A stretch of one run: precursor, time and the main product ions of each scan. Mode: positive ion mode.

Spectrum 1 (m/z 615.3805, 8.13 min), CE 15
++++, >60% at m/z 615.3804.
+, <5% at m/z 557.1595.

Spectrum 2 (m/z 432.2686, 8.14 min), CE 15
++++, >60% at m/z 432.2694.
+, <5% at m/z 57.0676, 203.0131, 253.0977, 184.0737, 332.0381, 391.8934, 162.9898, 207.0689, 392.8329, 137.9786.

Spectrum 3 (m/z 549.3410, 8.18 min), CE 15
++++, >60% at m/z 549.3420.
+, <5% at m/z 549.6685.

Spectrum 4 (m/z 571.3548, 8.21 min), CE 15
++++, >60% at m/z 571.3550.

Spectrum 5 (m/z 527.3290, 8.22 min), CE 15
++++, >60% at m/z 527.3289.

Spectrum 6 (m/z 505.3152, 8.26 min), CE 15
++++, >60% at m/z 505.3148.
+, <5% at m/z 505.6397.

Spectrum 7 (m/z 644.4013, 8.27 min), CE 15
++++, >60% at m/z 644.4014.

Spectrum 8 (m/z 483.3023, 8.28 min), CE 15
++++, >60% at m/z 483.3026.

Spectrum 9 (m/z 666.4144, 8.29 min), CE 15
++++, >60% at m/z 666.4144.
+, <5% at m/z 622.7131.

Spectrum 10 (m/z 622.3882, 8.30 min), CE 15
++++, >60% at m/z 622.3882.
++, 5-25% at m/z 621.4157, 622.7117.
+, <5% at m/z 622.4244.

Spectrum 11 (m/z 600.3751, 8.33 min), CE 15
++++, >60% at m/z 600.3755.

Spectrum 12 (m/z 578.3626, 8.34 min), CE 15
++++, >60% at m/z 578.3623.
++, 5-25% at m/z 578.6862.
+, <5% at m/z 577.3897, 578.4034.

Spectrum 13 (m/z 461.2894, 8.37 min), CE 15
++++, >60% at m/z 461.2897.
+, <5% at m/z 461.6913.

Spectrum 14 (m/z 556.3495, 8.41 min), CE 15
++++, >60% at m/z 556.3493.
+, <5% at m/z 534.9980.

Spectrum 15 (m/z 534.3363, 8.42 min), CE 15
++++, >60% at m/z 534.3357.
++, 5-25% at m/z 534.6598.
+, <5% at m/z 533.3609, 534.3693.

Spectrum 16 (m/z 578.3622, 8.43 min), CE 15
++++, >60% at m/z 578.3622.
++, 5-25% at m/z 577.3914, 578.6845, 578.3961.
+, <5% at m/z 577.3521, 578.3322.

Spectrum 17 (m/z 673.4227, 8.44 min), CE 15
++++, >60% at m/z 673.4225.
+, <5% at m/z 672.4128.

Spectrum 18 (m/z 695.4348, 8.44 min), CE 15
++++, >60% at m/z 695.4348.
+, <5% at m/z 629.4027.

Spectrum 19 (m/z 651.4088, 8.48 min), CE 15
++++, >60% at m/z 651.4095.
+, <5% at m/z 651.7393.

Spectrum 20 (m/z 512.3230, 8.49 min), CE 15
++++, >60% at m/z 512.3230.
+, <5% at m/z 457.2320.

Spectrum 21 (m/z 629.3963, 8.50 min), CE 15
++++, >60% at m/z 629.3965.
+, <5% at m/z 628.0531, 628.3852.

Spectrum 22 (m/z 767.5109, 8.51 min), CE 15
++++, >60% at m/z 767.5108.
+, <5% at m/z 627.5332, 184.0746, 573.9766, 341.3056, 628.5389.

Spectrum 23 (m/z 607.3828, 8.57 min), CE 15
++++, >60% at m/z 607.3829.
+, <5% at m/z 547.2201.

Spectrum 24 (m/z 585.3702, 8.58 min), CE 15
++++, >60% at m/z 585.3702.

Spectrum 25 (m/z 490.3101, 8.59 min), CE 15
++++, >60% at m/z 490.3101.
++, 5-25% at m/z 489.3396, 490.3448.
+, <5% at m/z 489.3044, 490.4921, 489.8104.

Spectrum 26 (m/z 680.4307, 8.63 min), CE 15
++++, >60% at m/z 680.4307.
++, 5-25% at m/z 679.4594, 680.4664.
+, <5% at m/z 680.7563.

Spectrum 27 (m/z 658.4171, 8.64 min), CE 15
++++, >60% at m/z 658.4174.

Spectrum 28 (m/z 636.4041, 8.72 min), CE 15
++++, >60% at m/z 636.4036.
++, 5-25% at m/z 636.7265, 635.4330.
+, <5% at m/z 636.4403.

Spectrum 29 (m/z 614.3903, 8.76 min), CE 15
++++, >60% at m/z 614.3906.

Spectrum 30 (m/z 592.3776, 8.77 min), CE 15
++++, >60% at m/z 592.3773.
+, <5% at m/z 591.4053, 592.7025, 592.4139.

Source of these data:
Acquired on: Waters SYNAPT G2-S
